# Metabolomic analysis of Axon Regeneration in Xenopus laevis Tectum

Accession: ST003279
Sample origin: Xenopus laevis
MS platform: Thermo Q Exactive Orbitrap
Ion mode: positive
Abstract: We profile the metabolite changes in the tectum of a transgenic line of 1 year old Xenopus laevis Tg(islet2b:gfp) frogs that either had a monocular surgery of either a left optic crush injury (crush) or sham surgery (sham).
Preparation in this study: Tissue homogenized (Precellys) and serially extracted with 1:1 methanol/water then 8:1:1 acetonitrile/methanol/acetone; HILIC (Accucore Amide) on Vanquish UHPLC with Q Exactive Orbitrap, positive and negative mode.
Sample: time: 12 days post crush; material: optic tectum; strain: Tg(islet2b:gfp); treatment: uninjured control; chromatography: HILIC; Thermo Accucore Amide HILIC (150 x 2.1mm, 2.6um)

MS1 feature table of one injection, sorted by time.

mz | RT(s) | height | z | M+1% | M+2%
358.257 | 101 | 1.7e5 | - | - | -
141.102 | 102 | 1.9e5 | - | - | -
210.133 | 102 | 1.9e5 | - | - | -
190.107 | 102 | 1.8e5 | - | - | -
114.066 | 102 | 1.6e5 | - | - | -
166.107 | 102 | 1.5e5 | - | - | -
129.102 | 102 | 7.5e4 | - | - | -
326.377 | 104 | 1.1e6 | - | - | -
116.107 | 104 | 1.1e6 | - | - | -
277.104 | 104 | 1.0e6 | - | - | -
314.304 | 104 | 1.0e6 | - | - | -
453.208 | 104 | 1.0e6 | - | - | -
123.055 | 104 | 9.8e5 | - | - | -
277.113 | 104 | 9.6e5 | - | - | -
352.181 | 104 | 9.4e5 | - | - | -
393.285 | 104 | 9.4e5 | - | - | -
318.278 | 104 | 9.2e5 | - | - | -
240.180 | 104 | 9.0e5 | - | - | -
155.144 | 104 | 8.9e5 | - | - | -
100.112 | 104 | 8.8e5 | - | - | -
478.292 | 104 | 8.7e5 | 1 | 26 | -
208.117 | 104 | 8.7e5 | - | - | -
564.357 | 104 | 8.4e5 | 1 | 25 | -
328.232 | 104 | 8.3e5 | - | - | -
313.320 | 104 | 8.3e5 | 1 | 18 | -
421.316 | 104 | 8.2e5 | - | - | -
497.234 | 104 | 8.0e5 | - | - | -
340.320 | 104 | 7.8e5 | - | - | -
132.003 | 104 | 7.8e5 | - | - | -
312.289 | 104 | 7.7e5 | - | - | -
460.268 | 104 | 7.4e5 | - | - | -
242.284 | 104 | 7.4e5 | - | - | -
196.205 | 104 | 7.4e5 | - | - | -
631.299 | 104 | 7.3e5 | 1 | 36 | -
119.118 | 104 | 7.2e5 | - | - | -
144.982 | 104 | 7.1e5 | - | - | -
368.351 | 104 | 7.1e5 | - | - | -
296.294 | 104 | 6.7e5 | - | - | -
348.325 | 104 | 6.7e5 | - | - | -
270.278 | 104 | 6.6e5 | - | - | -
233.078 | 104 | 6.4e5 | - | - | -
641.364 | 104 | 6.4e5 | - | - | -
345.230 | 104 | 6.4e5 | - | - | -
251.185 | 104 | 6.3e5 | - | - | -
258.278 | 104 | 6.3e5 | - | - | -
366.291 | 104 | 6.1e5 | 1 | 19 | 27
160.133 | 104 | 6.0e5 | - | - | -
430.242 | 104 | 6.0e5 | - | - | -
285.289 | 104 | 5.7e5 | - | - | -
271.274 | 104 | 5.4e5 | - | - | -
337.145 | 104 | 5.3e5 | - | - | -
129.138 | 104 | 5.1e5 | - | - | -
440.408 | 104 | 5.0e5 | - | - | -
285.327 | 104 | 4.8e5 | - | - | -
188.164 | 104 | 4.8e5 | - | - | -
482.404 | 104 | 4.7e5 | - | - | -
338.260 | 104 | 4.6e5 | 1 | 24 | 33
173.107 | 104 | 4.5e5 | - | - | -
509.286 | 104 | 4.4e5 | - | - | -
150.127 | 104 | 4.4e5 | - | - | -
158.154 | 104 | 4.2e5 | - | - | -
299.305 | 104 | 4.2e5 | - | - | -
438.378 | 104 | 4.1e5 | - | - | -
270.315 | 104 | 4.1e5 | - | - | -
368.424 | 104 | 4.1e5 | 1 | 32 | -
356.315 | 104 | 4.0e5 | - | - | -
127.123 | 104 | 4.0e5 | - | - | -
195.149 | 104 | 3.9e5 | - | - | -
434.266 | 104 | 3.8e5 | - | - | -
121.974 | 104 | 3.8e5 | - | - | -
374.341 | 104 | 3.8e5 | - | - | -
268.211 | 104 | 3.7e5 | - | - | -
283.174 | 104 | 3.6e5 | - | - | -
414.335 | 104 | 3.6e5 | - | - | -
202.180 | 104 | 3.6e5 | - | - | -
228.232 | 104 | 3.5e5 | - | - | -
140.068 | 104 | 3.5e5 | - | - | -
330.314 | 104 | 3.4e5 | - | - | -
424.362 | 104 | 3.3e5 | - | - | -
90.977 | 104 | 3.3e5 | - | - | -
394.352 | 104 | 3.3e5 | - | - | -
371.091 | 104 | 3.3e5 | - | - | -
432.237 | 104 | 3.2e5 | - | - | -
399.249 | 104 | 3.2e5 | - | - | -
416.227 | 104 | 3.2e5 | - | - | -
148.133 | 104 | 3.1e5 | - | - | -
139.050 | 104 | 3.1e5 | - | - | -
193.181 | 104 | 3.1e5 | - | - | -
729.417 | 104 | 3.0e5 | - | - | -
330.226 | 104 | 3.0e5 | - | - | -
302.283 | 104 | 3.0e5 | - | - | -
272.294 | 104 | 2.8e5 | - | - | -
190.086 | 104 | 2.8e5 | - | - | -
280.190 | 104 | 2.7e5 | - | - | -
172.169 | 104 | 2.7e5 | - | - | -
598.342 | 104 | 2.6e5 | - | - | -
472.362 | 104 | 2.5e5 | - | - | -
106.086 | 104 | 2.5e5 | - | - | -
136.112 | 104 | 2.5e5 | - | - | -
380.336 | 104 | 2.4e5 | - | - | -
585.286 | 104 | 2.4e5 | - | - | -
230.247 | 104 | 2.4e5 | - | - | -
313.198 | 104 | 2.4e5 | - | - | -
122.096 | 104 | 2.3e5 | - | - | -
299.121 | 104 | 2.2e5 | - | - | -
296.242 | 104 | 2.1e5 | - | - | -
506.323 | 104 | 2.1e5 | - | - | -
604.352 | 104 | 2.1e5 | - | - | -
146.980 | 104 | 2.0e5 | - | - | -
222.169 | 104 | 2.0e5 | - | - | -
186.185 | 104 | 1.9e5 | - | - | -
428.336 | 104 | 1.9e5 | - | - | -
405.052 | 104 | 1.8e5 | - | - | -
516.388 | 104 | 1.7e5 | - | - | -
200.237 | 104 | 1.7e5 | - | - | -
328.320 | 104 | 1.7e5 | - | - | -
183.149 | 104 | 1.6e5 | - | - | -
468.440 | 104 | 1.6e5 | - | - | -
462.297 | 104 | 1.6e5 | - | - | -
744.444 | 104 | 1.6e5 | - | - | -
231.112 | 104 | 1.6e5 | - | - | -
286.310 | 104 | 1.5e5 | - | - | -
648.378 | 104 | 1.5e5 | - | - | -
569.313 | 104 | 1.4e5 | - | - | -
644.492 | 104 | 1.3e5 | - | - | -
586.450 | 104 | 1.2e5 | - | - | -
336.273 | 104 | 1.2e5 | - | - | -
511.084 | 104 | 1.2e5 | - | - | -
713.442 | 104 | 1.2e5 | - | - | -
90.092 | 104 | 1.2e5 | - | - | -
474.290 | 104 | 1.2e5 | - | - | -
572.435 | 104 | 1.2e5 | - | - | -
657.396 | 104 | 1.1e5 | - | - | -
616.461 | 104 | 1.1e5 | - | - | -
452.393 | 104 | 1.0e5 | - | - | -
572.303 | 104 | 1.0e5 | - | - | -
95.061 | 109 | 7.5e5 | - | - | -
87.100 | 109 | 5.6e5 | - | - | -
282.315 | 109 | 4.5e5 | 1 | 22 | -
203.175 | 109 | 4.4e5 | - | - | -
103.095 | 109 | 3.3e5 | - | - | -
69.045 | 109 | 3.1e5 | - | - | -
342.336 | 109 | 3.1e5 | 1 | 20 | -
321.130 | 109 | 2.6e5 | - | - | -
365.156 | 109 | 2.6e5 | - | - | -
409.182 | 109 | 2.5e5 | - | - | -
102.055 | 109 | 2.5e5 | - | - | -
132.102 | 109 | 1.8e5 | - | - | -
277.104 | 109 | 1.8e5 | - | - | -
553.312 | 109 | 1.7e5 | - | - | -
273.166 | 109 | 1.7e5 | - | - | -
641.364 | 109 | 1.6e5 | - | - | -
587.273 | 109 | 1.6e5 | - | - | -
340.320 | 109 | 1.6e5 | - | - | -
675.325 | 109 | 1.4e5 | - | - | -
155.144 | 109 | 1.3e5 | - | - | -
509.286 | 109 | 1.3e5 | - | - | -
119.118 | 109 | 1.2e5 | - | - | -
543.247 | 109 | 1.2e5 | - | - | -
81.988 | 109 | 1.1e5 | - | - | -
368.351 | 109 | 1.1e5 | - | - | -
101.108 | 109 | 1.1e5 | - | - | -
285.327 | 109 | 9.5e4 | - | - | -
719.351 | 109 | 8.9e4 | - | - | -
625.390 | 109 | 8.7e4 | - | - | -
205.079 | 117 | 5.0e5 | - | - | -
453.208 | 122 | 1.0e6 | 1 | 21 | -
654.396 | 122 | 1.0e6 | 1 | 31 | 26
522.318 | 122 | 1.0e6 | 1 | 21 | 36
318.278 | 122 | 9.8e5 | 1 | 20 | -
587.273 | 122 | 9.7e5 | 1 | 32 | 40
147.121 | 122 | 9.5e5 | - | - | -
393.208 | 122 | 9.4e5 | 1 | 16 | -
641.364 | 122 | 9.2e5 | 1 | 41 | -
664.461 | 122 | 9.2e5 | 1 | 32 | -
277.104 | 122 | 9.2e5 | - | - | -
123.079 | 122 | 9.2e5 | - | - | -
111.092 | 122 | 9.0e5 | - | - | -
314.304 | 122 | 8.9e5 | 1 | 23 | -
277.113 | 122 | 8.9e5 | 1 | 26 | -
368.351 | 122 | 8.5e5 | - | - | -
497.235 | 122 | 8.5e5 | - | - | -
675.325 | 122 | 8.4e5 | 1 | 31 | 28
312.289 | 122 | 7.6e5 | - | - | -
698.422 | 122 | 7.6e5 | 1 | 48 | 25
493.312 | 122 | 7.5e5 | 1 | 27 | -
444.331 | 122 | 7.4e5 | 1 | 25 | -
242.284 | 122 | 7.4e5 | 1 | 11 | -
296.294 | 122 | 7.1e5 | - | - | -
270.279 | 122 | 7.0e5 | - | - | -
685.391 | 122 | 7.0e5 | - | - | -
509.286 | 122 | 6.4e5 | - | - | -
437.235 | 122 | 6.3e5 | - | - | -
543.247 | 122 | 6.3e5 | - | - | -
527.273 | 122 | 6.2e5 | - | - | -
537.338 | 122 | 5.9e5 | 1 | 29 | -
719.352 | 122 | 5.9e5 | 1 | 48 | 28
541.261 | 122 | 5.9e5 | - | - | -
160.133 | 122 | 5.9e5 | - | - | -
220.090 | 122 | 5.9e5 | - | - | -
348.325 | 122 | 5.9e5 | 1 | 30 | -
393.285 | 122 | 5.9e5 | - | - | -
81.988 | 122 | 5.8e5 | - | - | -
188.164 | 122 | 5.7e5 | - | - | -
368.424 | 122 | 5.6e5 | - | - | -
366.291 | 122 | 5.5e5 | 1 | 17 | 29
478.292 | 122 | 5.5e5 | 1 | 26 | 38
708.487 | 122 | 5.5e5 | 1 | 41 | -
101.108 | 122 | 5.3e5 | - | - | -
97.076 | 122 | 5.2e5 | - | - | -
121.974 | 122 | 5.2e5 | - | - | -
449.286 | 122 | 5.0e5 | - | - | -
421.316 | 122 | 5.0e5 | 1 | 22 | -
338.260 | 122 | 4.9e5 | - | - | -
571.299 | 122 | 4.8e5 | - | - | -
174.149 | 122 | 4.6e5 | - | - | -
729.417 | 122 | 4.5e5 | - | - | -
581.364 | 122 | 4.5e5 | - | - | -
414.335 | 122 | 4.4e5 | - | - | -
285.327 | 122 | 4.3e5 | - | - | -
742.448 | 122 | 4.3e5 | 1 | 32 | -
615.325 | 122 | 4.3e5 | - | - | -
633.296 | 122 | 4.3e5 | - | - | -
146.019 | 122 | 4.0e5 | - | - | -
371.091 | 122 | 4.0e5 | - | - | -
331.208 | 122 | 3.9e5 | - | - | -
193.181 | 122 | 3.9e5 | - | - | -
763.378 | 122 | 3.8e5 | - | - | -
585.287 | 122 | 3.8e5 | - | - | -
374.341 | 122 | 3.8e5 | 1 | 24 | -
91.054 | 122 | 3.7e5 | - | - | -
483.247 | 122 | 3.7e5 | - | - | -
481.260 | 122 | 3.5e5 | - | - | -
356.315 | 122 | 3.3e5 | - | - | -
625.391 | 122 | 3.3e5 | 1 | 36 | -
330.315 | 122 | 3.2e5 | - | - | -
499.221 | 122 | 3.2e5 | - | - | -
312.362 | 122 | 3.2e5 | - | - | -
302.284 | 122 | 3.1e5 | - | - | -
482.404 | 122 | 3.1e5 | - | - | -
202.180 | 122 | 3.1e5 | - | - | -
462.348 | 122 | 3.0e5 | - | - | -
272.294 | 122 | 3.0e5 | - | - | -
659.352 | 122 | 2.9e5 | - | - | -
254.284 | 122 | 2.9e5 | - | - | -
400.305 | 122 | 2.9e5 | - | - | -
372.258 | 122 | 2.8e5 | - | - | -
465.260 | 122 | 2.8e5 | - | - | -
752.513 | 122 | 2.7e5 | 1 | 38 | -
526.430 | 122 | 2.7e5 | - | - | -
173.107 | 122 | 2.7e5 | - | - | -
556.440 | 122 | 2.6e5 | - | - | -
525.287 | 122 | 2.6e5 | - | - | -
438.378 | 122 | 2.5e5 | - | - | -
773.443 | 122 | 2.5e5 | - | - | -
108.081 | 122 | 2.5e5 | - | - | -
570.456 | 122 | 2.4e5 | - | - | -
545.244 | 122 | 2.4e5 | - | - | -
71.082 | 122 | 2.4e5 | - | - | -
390.336 | 122 | 2.3e5 | - | - | -
569.313 | 122 | 2.3e5 | - | - | -
90.092 | 122 | 2.3e5 | - | - | -
280.299 | 122 | 2.3e5 | - | - | -
512.415 | 122 | 2.3e5 | - | - | -
468.388 | 122 | 2.3e5 | - | - | -
669.417 | 122 | 2.1e5 | - | - | -
703.377 | 122 | 2.1e5 | - | - | -
516.388 | 122 | 2.1e5 | - | - | -
498.398 | 122 | 2.1e5 | - | - | -
477.342 | 122 | 2.1e5 | - | - | -
398.240 | 122 | 2.0e5 | - | - | -
434.266 | 122 | 1.9e5 | - | - | -
614.482 | 122 | 1.8e5 | - | - | -
405.052 | 122 | 1.8e5 | - | - | -
506.323 | 122 | 1.8e5 | - | - | -
179.063 | 122 | 1.8e5 | - | - | -
443.333 | 122 | 1.7e5 | - | - | -
424.362 | 122 | 1.7e5 | - | - | -
340.257 | 122 | 1.7e5 | - | - | -
204.140 | 122 | 1.7e5 | - | - | -
334.286 | 122 | 1.7e5 | - | - | -
405.260 | 122 | 1.6e5 | - | - | -
394.351 | 122 | 1.6e5 | - | - | -
600.466 | 122 | 1.6e5 | - | - | -
449.347 | 122 | 1.5e5 | - | - | -
268.211 | 122 | 1.5e5 | - | - | -
200.237 | 122 | 1.5e5 | - | - | -
428.335 | 122 | 1.5e5 | - | - | -
454.372 | 122 | 1.4e5 | - | - | -
542.424 | 122 | 1.4e5 | - | - | -
276.268 | 122 | 1.4e5 | - | - | -
119.085 | 122 | 1.4e5 | - | - | -
162.127 | 122 | 1.3e5 | - | - | -
106.065 | 122 | 1.3e5 | - | - | -
713.442 | 122 | 1.3e5 | - | - | -
376.356 | 122 | 1.2e5 | - | - | -
511.084 | 122 | 1.2e5 | - | - | -
479.358 | 122 | 1.2e5 | - | - | -
386.237 | 122 | 1.2e5 | - | - | -
572.435 | 122 | 1.1e5 | - | - | -
394.322 | 122 | 1.1e5 | - | - | -
416.284 | 122 | 1.1e5 | - | - | -
550.627 | 122 | 1.1e5 | - | - | -
155.144 | 123 | 1.0e6 | - | - | -
119.118 | 123 | 1.0e6 | - | - | -
240.180 | 123 | 8.3e5 | - | - | -
137.059 | 123 | 8.2e5 | - | - | -
180.088 | 123 | 8.1e5 | - | - | -
208.118 | 123 | 8.1e5 | - | - | -
212.149 | 123 | 7.9e5 | - | - | -
520.331 | 123 | 7.9e5 | 1 | 32 | -
130.159 | 123 | 7.7e5 | - | - | -
239.148 | 123 | 7.4e5 | - | - | -
144.982 | 123 | 7.2e5 | - | - | -
564.357 | 123 | 6.7e5 | 1 | 26 | -
313.320 | 123 | 6.6e5 | 1 | 19 | -
153.138 | 123 | 6.5e5 | - | - | -
182.190 | 123 | 6.4e5 | 1 | 13 | -
196.206 | 123 | 6.3e5 | - | - | -
251.185 | 123 | 6.3e5 | - | - | -
123.055 | 123 | 6.0e5 | - | - | -
328.232 | 123 | 5.4e5 | - | - | -
608.383 | 123 | 5.3e5 | 1 | 26 | -
271.274 | 123 | 5.3e5 | - | - | -
285.289 | 123 | 5.1e5 | - | - | -
233.078 | 123 | 5.0e5 | - | - | -
299.305 | 123 | 4.8e5 | - | - | -
337.145 | 123 | 4.8e5 | 1 | 21 | -
132.003 | 123 | 4.7e5 | - | - | -
114.128 | 123 | 4.6e5 | - | - | -
215.125 | 123 | 4.6e5 | - | - | -
195.149 | 123 | 4.6e5 | - | - | -
127.123 | 123 | 4.5e5 | - | - | -
139.050 | 123 | 4.5e5 | - | - | -
150.127 | 123 | 4.4e5 | - | - | -
129.139 | 123 | 4.1e5 | - | - | -
258.278 | 123 | 4.1e5 | 1 | 19 | -
414.146 | 123 | 4.1e5 | 1 | 26 | -
140.068 | 123 | 4.1e5 | - | - | -
158.154 | 123 | 4.0e5 | - | - | -
270.315 | 123 | 3.8e5 | - | - | -
460.268 | 123 | 3.7e5 | 1 | 30 | -
173.078 | 123 | 3.7e5 | - | - | -
168.065 | 123 | 3.6e5 | - | - | -
652.409 | 123 | 3.3e5 | 1 | 24 | -
313.198 | 123 | 3.1e5 | - | - | -
308.242 | 123 | 3.1e5 | - | - | -
148.133 | 123 | 3.0e5 | - | - | -
146.980 | 123 | 2.7e5 | - | - | -
388.393 | 123 | 2.6e5 | - | - | -
122.096 | 123 | 2.6e5 | - | - | -
252.144 | 123 | 2.5e5 | - | - | -
786.474 | 123 | 2.5e5 | 1 | 51 | -
148.097 | 123 | 2.5e5 | - | - | -
120.081 | 123 | 2.5e5 | - | - | -
228.232 | 123 | 2.4e5 | - | - | -
155.118 | 123 | 2.4e5 | - | - | -
172.169 | 123 | 2.4e5 | - | - | -
283.174 | 123 | 2.3e5 | - | - | -
483.164 | 123 | 2.2e5 | 1 | 45 | -
387.086 | 123 | 2.2e5 | - | - | -
296.242 | 123 | 2.2e5 | - | - | -
106.086 | 123 | 2.2e5 | - | - | -
222.169 | 123 | 2.1e5 | - | - | -
250.201 | 123 | 2.1e5 | - | - | -
165.138 | 123 | 2.1e5 | - | - | -
472.362 | 123 | 2.1e5 | - | - | -
169.170 | 123 | 2.0e5 | - | - | -
280.190 | 123 | 1.9e5 | - | - | -
328.138 | 123 | 1.9e5 | - | - | -
629.313 | 123 | 1.9e5 | - | - | -
169.097 | 123 | 1.8e5 | - | - | -
230.247 | 123 | 1.8e5 | - | - | -
114.066 | 123 | 1.8e5 | - | - | -
796.539 | 123 | 1.8e5 | - | - | -
430.242 | 123 | 1.7e5 | - | - | -
206.102 | 123 | 1.7e5 | - | - | -
330.226 | 123 | 1.7e5 | - | - | -
439.221 | 123 | 1.6e5 | - | - | -
328.320 | 123 | 1.6e5 | - | - | -
155.154 | 123 | 1.6e5 | - | - | -
462.240 | 123 | 1.6e5 | - | - | -
159.113 | 123 | 1.5e5 | - | - | -
440.409 | 123 | 1.5e5 | - | - | -
210.133 | 123 | 1.4e5 | - | - | -
495.089 | 123 | 1.4e5 | - | - | -
336.273 | 123 | 1.4e5 | - | - | -
272.258 | 123 | 1.4e5 | - | - | -
358.257 | 123 | 1.3e5 | - | - | -
190.107 | 123 | 1.3e5 | - | - | -
244.190 | 123 | 1.3e5 | - | - | -
462.297 | 123 | 1.2e5 | - | - | -
550.264 | 123 | 1.2e5 | - | - | -
271.115 | 123 | 1.2e5 | - | - | -
174.017 | 123 | 1.2e5 | - | - | -
529.270 | 123 | 1.2e5 | - | - | -
648.378 | 123 | 1.1e5 | - | - | -
830.500 | 123 | 1.1e5 | - | - | -
212.200 | 123 | 1.1e5 | - | - | -
410.346 | 123 | 1.1e5 | - | - | -
